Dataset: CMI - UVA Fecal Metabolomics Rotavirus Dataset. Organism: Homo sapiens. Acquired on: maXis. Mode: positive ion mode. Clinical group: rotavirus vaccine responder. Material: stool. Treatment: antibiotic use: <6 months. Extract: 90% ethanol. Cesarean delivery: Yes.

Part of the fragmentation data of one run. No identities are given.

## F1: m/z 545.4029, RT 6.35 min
strong (>30%): 545.4026
weak (<5%): 543.3763 525.3672 524.3993 503.2603 501.3106 488.3663 487.3611 487.1711 465.3369 453.2064 451.2265 386.1846 342.3987 337.1037 331.1516 329.2113 299.2558 279.0920 252.0660 227.1263 210.1128 209.1078 144.0771 125.0993 105.0290 89.0623 83.0900

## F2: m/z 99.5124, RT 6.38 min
strong (>30%): 97.0113
medium (5-30%): 97.9997 88.0249 88.0043 78.9976
weak (<5%): 96.0070

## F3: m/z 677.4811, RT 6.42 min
strong (>30%): 677.4806
weak (<5%): 675.4338 674.4332 674.3293 619.4344 536.8977 519.3442 435.3203 365.1340 355.2748 349.2913 349.2349 348.3001 346.2362 337.0971 335.1543 325.1608 301.8656 299.1366 294.1245 277.2178 251.1328 227.1239 185.0125 174.9955 133.0836 120.9962 89.0595

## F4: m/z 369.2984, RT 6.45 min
strong (>30%): 369.3002
medium (5-30%): 341.1674 339.1684 303.1837
weak (<5%): 367.2996 351.2859 323.1481 322.1609 321.1521 305.1401 304.1410 245.0875 217.0361 215.2741 214.2095 193.0117 190.9955 190.0091 189.0095 184.9871 173.0422 166.9955 163.0253 162.9916 157.0151 131.0001 123.0409 77.0052

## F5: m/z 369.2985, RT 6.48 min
strong (>30%): 369.2981
medium (5-30%): 367.2607 340.1778 339.1694 323.1588 322.1490 321.1611 285.1386 259.0807 176.9860 153.0198 116.9858
weak (<5%): 315.2200 303.1956 267.0899 226.0473 189.0197 184.9862 180.9878 176.8703 156.9592 150.9669 146.0241 139.0103 118.9672 115.9868 95.0173 94.0696

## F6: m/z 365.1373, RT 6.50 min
strong (>30%): 365.1364
medium (5-30%): 339.1611 322.1595 321.1528 303.1478 189.0022 170.9965 89.0604 85.0991
weak (<5%): 335.1811 305.2488 303.1844 266.9973 227.0602 215.8737 210.8850 203.0220 201.0957 173.0053 166.1664 161.0332 157.9832 151.0990 148.9568 140.9810 105.0344 95.0884 84.0806

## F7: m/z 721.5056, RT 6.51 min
strong (>30%): 721.5081
weak (<5%): 719.4642 702.5283 657.4984 550.3682 542.1909 531.3347 515.3000 439.2447 417.2640 371.2343 339.1485 338.0757 334.3437 292.1423 276.1444 267.1700 241.1694 181.0582 172.0401 167.1028 163.1131 161.0107 149.1295 133.0888 97.0634 83.0502 79.0541

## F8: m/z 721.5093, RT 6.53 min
strong (>30%): 721.5094
medium (5-30%): 719.4339
weak (<5%): 719.5125 718.5613 689.2736 676.8686 619.3428 562.1385 526.1564 505.3163 449.2628 402.2572 385.9377 321.2492 286.2888 279.1720 275.1713 259.1461 228.0653 227.0824 191.0928 178.1062 173.1081 153.0912 132.1043 109.1001 93.0692 81.0709

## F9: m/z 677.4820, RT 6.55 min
strong (>30%): 677.4805
weak (<5%): 675.5186 675.4616 675.4178 674.5367 636.0768 603.4053 599.2258 509.3089 507.3672 493.3576 390.9057 366.1292 365.1360 299.1401 277.2202 239.1501 218.9891 165.0936 152.8970 149.0943 148.0968 133.0876 128.0647 123.0467 107.0885 89.0632 85.0274

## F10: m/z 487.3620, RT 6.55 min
strong (>30%): 487.3571
medium (5-30%): 485.3458 485.1124 139.0722
weak (<5%): 485.3163 481.1500 449.3370 420.7126 412.2702 410.9272 382.2005 354.3078 353.1965 348.2549 271.1569 257.1504 255.2180 224.9922 224.9573 213.0139 203.1795 199.1443 188.1481 185.1340 162.1106 149.0638 89.0590 74.9744

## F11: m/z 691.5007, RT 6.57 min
strong (>30%): 691.4977
medium (5-30%): 507.3655 415.2268 375.2025 358.7156 227.1289 125.0947
weak (<5%): 689.4638 659.4360 637.3692 589.2994 567.4597 499.3764 441.3363 403.2256 403.1933 261.0728 218.0245 209.0575 208.0992 171.1039 168.9976 156.0782 155.0680 133.1008 129.0518 95.0862 91.0557

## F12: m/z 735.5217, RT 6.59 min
strong (>30%): 735.5231
medium (5-30%): 303.1534 222.1259
weak (<5%): 733.4923 733.4512 709.9309 576.3611 560.4073 553.7744 549.3159 540.6804 498.3037 464.2924 449.2555 403.2023 342.1549 322.2424 306.2831 237.0264 219.0987 211.1001 189.9819 177.1149 135.0714 125.0012 124.0840 114.1346 81.0699

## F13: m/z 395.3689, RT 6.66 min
strong (>30%): 395.3648 159.1197 95.0848
medium (5-30%): 393.2110 281.0501 275.2773 261.2626 241.1968 239.0812 235.2400 211.1458 199.1481 195.1256 184.9844 183.0175 173.1300 149.0246 147.1148 145.1021 131.0871 117.0667 111.0441 97.1004 93.0672 91.0535 85.1039 83.0485 81.0658

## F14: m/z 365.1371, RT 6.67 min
strong (>30%): 365.1391
medium (5-30%): 363.2447 347.3214 305.1480 238.1445 206.0084 193.1541 172.9877 155.0131 148.9765 148.8604 128.1435 107.0858 95.0843 81.0708
weak (<5%): 326.7867 285.1421 284.1380 279.1260 212.9883 195.9868 174.9897 125.0961 113.1301

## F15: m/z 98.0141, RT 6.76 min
strong (>30%): 88.0027
medium (5-30%): 98.0137 84.0015 78.9976

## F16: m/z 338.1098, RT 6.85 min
strong (>30%): 338.1114 335.1487 195.0658 189.0058 181.0511 176.9926 174.9936 167.0376 167.0044 140.9887
medium (5-30%): 239.0665 237.0517 229.0411 227.0397 225.0428 203.0225 197.0590 184.9995 171.0010 169.0117 158.9900 157.0080 155.0018 153.9957 142.9775 132.9996 131.0015 111.1163

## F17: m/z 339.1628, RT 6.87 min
strong (>30%): 337.1680 337.1061
medium (5-30%): 339.1646 337.2074 335.1514 245.0479 241.0538 239.0595 225.0432 223.0308 203.0213 199.0226 191.0044 189.0065 185.0127 183.0277 181.0453 174.9942 170.9960 169.0164 164.9937 152.9966 143.0005 140.9863 132.9964 130.9998 128.9848 122.9753

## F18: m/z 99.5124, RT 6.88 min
strong (>30%): 97.0098 88.0035
medium (5-30%): 98.0081 89.0051 87.0023 78.9997
weak (<5%): 96.0111 90.9451

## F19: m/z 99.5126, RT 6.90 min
strong (>30%): 98.0079 97.0101 88.0048
medium (5-30%): 95.0288 93.0597 93.0030 89.0014 88.0569 83.9956

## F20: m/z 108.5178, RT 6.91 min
strong (>30%): 106.0155 99.0173 97.0155 96.0094 88.9892 88.0072 87.0048 83.9972 77.9972
medium (5-30%): 100.0732 99.9993 99.8670

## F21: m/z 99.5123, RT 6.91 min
strong (>30%): 97.0089 88.0047
weak (<5%): 91.0069 89.0008

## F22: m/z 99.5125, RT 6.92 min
strong (>30%): 97.0092 88.0040
medium (5-30%): 98.0098 89.0043 78.9991
weak (<5%): 75.9328

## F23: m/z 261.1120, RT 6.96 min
strong (>30%): 261.1107
medium (5-30%): 230.8918 225.1061 218.8842 218.1180 214.8751 210.8848 192.8716 147.0804 139.0760 133.9738 117.9596 98.9623 95.0770 91.0545 78.0108 76.9306
weak (<5%): 148.9617

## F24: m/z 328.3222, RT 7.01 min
strong (>30%): 328.3191
medium (5-30%): 326.2757 326.2087 311.2982 310.3100 310.2509 284.8722 267.2751 265.9020 263.8871 249.2556 247.1317 232.8469 228.8920 211.1381 199.2004 199.1338 180.0045 169.1945 156.8919 142.0728 123.1204 123.0117 118.9650 116.9718 111.0881 95.0824 85.1002

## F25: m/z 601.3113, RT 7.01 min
strong (>30%): 601.3107
medium (5-30%): 527.2360 315.0959 259.0363 213.0293
weak (<5%): 545.2432 499.2568 445.2493 380.7362 279.2523 276.1945 273.0992 271.1195 265.1591 251.1239 243.1821 202.9753 184.0747 179.0698 159.0161 156.9731 152.9967 121.0605 118.0803 111.0795 102.9629 89.0582 79.0512

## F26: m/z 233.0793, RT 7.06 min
strong (>30%): 212.1431 192.8496 150.9414 148.9537 138.9836 133.9722

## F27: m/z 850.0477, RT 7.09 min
strong (>30%): 808.0017
medium (5-30%): 850.0389 847.5557 847.4288 758.6030 676.9670 621.7763 601.3068 572.2543 548.3521 543.9520 523.9479 481.2706 389.9411 274.2802 246.9269 241.9483 232.1817 227.9268 225.9347 215.9713 212.9178 209.2038 175.0098 155.9809 122.0316 109.1001 97.0654

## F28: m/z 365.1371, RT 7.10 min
strong (>30%): 365.1342
medium (5-30%): 363.1974 363.1445 363.0980 349.3064 279.0965 253.0735 247.1048 225.0692 213.0415 192.0074 191.0384 190.9660 189.0085 185.0093 176.9896 173.9320 170.9983 168.9782 167.0084 156.9699 154.9982 140.9837 125.0946
weak (<5%): 161.0762 156.8880 136.9886 133.0979

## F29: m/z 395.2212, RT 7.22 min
strong (>30%): 368.2014 367.2026 349.1906 331.1769 174.9914
medium (5-30%): 369.1996 351.1802 313.1723 297.1187 191.0189 189.0042 187.0319 185.0105 173.0102 170.9944 167.0367 159.0126 156.9806 153.0179 145.0149 143.0053 140.9864 131.0016 128.9793 126.9687 118.9646 116.9717 115.9635

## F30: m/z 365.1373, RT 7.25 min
strong (>30%): 365.1368
medium (5-30%): 363.2887
weak (<5%): 363.1713 354.9484 349.2949 335.2546 309.2849 263.0909 255.1374 243.0997 241.1921 240.9350 219.0929 209.1203 206.1312 193.9909 182.0373 178.0751 175.1141 173.0719 162.9065 158.1000 157.0624 151.1460 149.0576 130.9996 111.1194 99.0776

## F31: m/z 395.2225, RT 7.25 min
strong (>30%): 369.1932 367.1995 351.1911 349.1909 331.1818 313.1660 184.9875
medium (5-30%): 371.2003 368.1988 351.8442 333.8344 332.1882 329.1748 286.8111 213.0533 209.0814 198.9956 191.0030 189.0016 177.0063 174.9942 170.9948 169.0809 168.0246 155.0109 144.9918 131.0034 126.9791

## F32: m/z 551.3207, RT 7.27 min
strong (>30%): 551.3182
medium (5-30%): 549.2984 538.0021 536.9978 528.4912 495.2478 449.2704 117.9616 115.9614 95.0113
weak (<5%): 549.3319 535.3840 528.0216 527.9944 502.7536 495.1112 475.3007 450.9675 342.8578 288.9812 285.0171 256.7582 253.1148 251.0978 247.0060 223.0639 130.0946 99.0440

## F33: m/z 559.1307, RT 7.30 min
strong (>30%): 559.1343
medium (5-30%): 375.0952 373.1003 358.0614 301.0997 285.0244 227.0385 226.0478 225.0681 225.0435 121.1036
weak (<5%): 541.4177 541.0053 534.9960 482.6559 375.3328 302.0521 300.8410 264.0727 251.2050 234.0674 224.1432 215.7946 194.0698 187.1501 179.0678 139.0721 139.0380

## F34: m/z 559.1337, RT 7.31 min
strong (>30%): 559.1321
medium (5-30%): 557.3822 520.9044 99.0801
weak (<5%): 416.0496 371.0427 357.0478 355.0641 301.0658 298.0791 290.0077 258.9738 233.1604 230.0337 227.0395 224.0672 209.0276 207.0356 189.1129 153.9953 151.0322 125.1045 123.0814 121.1055 113.1354 104.0682 101.0883 75.0350

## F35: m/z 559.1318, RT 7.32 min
strong (>30%): 559.1336
medium (5-30%): 557.3818 557.2279 534.6566 408.8842 391.2500 381.2623 370.2446 357.0747 344.2100 309.2020 303.0009 301.0527 267.0201 251.1316 249.1007 247.0924 235.1386 228.1694 228.0199 227.0581 225.0505 209.0759 207.1382 162.0789 115.9609 99.0435 80.0570

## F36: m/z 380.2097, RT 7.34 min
strong (>30%): 357.1920 341.1827 339.1850 337.1599 269.1055 241.0786 213.0411 203.0203 191.0027 189.0060 174.9935 170.9980 156.9825 131.0007
medium (5-30%): 358.1967 335.1565 255.0933 227.0594 204.0199 201.0011 199.0309 195.0689 185.0213 183.0098 176.9847 167.0136 151.0049 143.0011

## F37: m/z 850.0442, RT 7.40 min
strong (>30%): 808.0023
medium (5-30%): 850.0377 810.0101 808.9897 299.9308 247.9364 245.9397 228.9118 227.9267
weak (<5%): 847.6528 847.5727 675.9672 651.7345 641.9251 521.9525 513.2678 432.9428 431.9473 389.9757 337.2237 337.1003 319.9162 290.0428 269.1525 239.0957 233.9765 155.9906 99.0459

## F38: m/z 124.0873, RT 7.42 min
strong (>30%): 124.0852
medium (5-30%): 116.9720 115.9645 112.0080 107.0628 102.9420 98.9623 96.0441 94.0014 93.9561 83.0562
weak (<5%): 96.0070

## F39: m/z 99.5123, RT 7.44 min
strong (>30%): 97.0096 88.0046
medium (5-30%): 89.0010 79.9967 78.9990
weak (<5%): 98.0096 96.0146 94.0005 93.0063 91.0366

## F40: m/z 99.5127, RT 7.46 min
strong (>30%): 97.0091
medium (5-30%): 98.0092 96.9854 93.9992 89.0016 88.0050 79.9965 78.9987

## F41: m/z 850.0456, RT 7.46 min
strong (>30%): 807.9994
medium (5-30%): 850.0555 809.0015 807.9241 693.9899 675.9868 655.9640 583.9990 557.3070 543.9579 533.3870 523.9529 517.3596 451.9564 339.9485 315.9983 299.9243 251.7955 247.9309 229.9249 227.9281 199.0195 175.9883 164.9610 113.0552
weak (<5%): 610.8719 258.1432 185.0141

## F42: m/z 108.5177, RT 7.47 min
strong (>30%): 106.0145 98.0118 88.0051
medium (5-30%): 97.0096 89.0025 78.9967

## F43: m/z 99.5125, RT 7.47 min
strong (>30%): 97.0106 88.0045
medium (5-30%): 98.0115 83.9961 78.9989
weak (<5%): 92.9986

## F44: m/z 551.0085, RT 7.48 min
strong (>30%): 549.3755 537.0004 165.0900 133.9697 117.9605 115.9651
medium (5-30%): 549.2836 527.9928 527.9763 526.4830 482.9876 481.9821 480.9997 473.0052 454.9805 398.2743 360.8790 340.9217 320.8712 290.0643 266.2484 257.9208 251.1677 251.1268 247.9411 209.1774 195.1050 122.0943

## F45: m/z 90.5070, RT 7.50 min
strong (>30%): 89.0020 88.0065 87.9457 85.0056 79.9954 78.9986

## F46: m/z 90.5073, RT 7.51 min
strong (>30%): 88.0022 78.9976
medium (5-30%): 88.0228 83.9946 79.9944

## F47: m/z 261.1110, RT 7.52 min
strong (>30%): 261.1089
medium (5-30%): 259.1131 254.9037 245.8694 243.8843 236.8998 235.8917 218.8685 215.8958 212.8795 210.8830 202.8803 178.9422 141.0224 117.9540 116.9701
weak (<5%): 243.0206 233.9055 162.1030

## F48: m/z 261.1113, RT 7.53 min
strong (>30%): 261.1093
medium (5-30%): 239.9489 238.0055 236.8974 235.9005 233.9009 232.9958 228.8900 220.8656 211.8808 210.8830 203.8951 194.1126 194.0038 192.8676 170.9957 139.9713 119.9642 118.9544 116.9750 115.9604 113.9632

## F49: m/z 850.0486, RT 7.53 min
strong (>30%): 808.0005
medium (5-30%): 850.0449 810.0208 722.4779 675.9888 471.1404 319.9390 245.9344 185.9466 183.9437 175.9885 117.0383
weak (<5%): 809.0020 807.4293 631.3911 588.4450 543.9764 501.1635 428.9943 426.3859 411.9972 365.0656 231.9150 224.9712 189.0225 180.0942 173.9893 151.0786

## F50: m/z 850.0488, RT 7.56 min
strong (>30%): 808.0043
medium (5-30%): 850.0466 810.0162 809.0200 808.9761 675.9850 573.4076 563.9722 439.1889 415.2110 398.2820 359.9498 337.1194 320.9240 248.9240 246.9194 212.9065 185.0739 175.9895 169.9565 153.0890 123.1206 119.0888
weak (<5%): 807.9160 293.0409 181.0879 123.0765 117.0457

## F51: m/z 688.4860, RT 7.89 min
strong (>30%): 505.3298 215.1516 186.1230 175.1334 157.1041 117.0905 99.0799
medium (5-30%): 686.4490 679.4761 643.5654 622.4178 621.4262 619.4142 564.3800 563.3757 561.3557 503.3159 447.2949 390.2523 372.7578 331.2104 313.2000 234.1804 233.1785 177.1187 133.9880 115.0742 87.0470
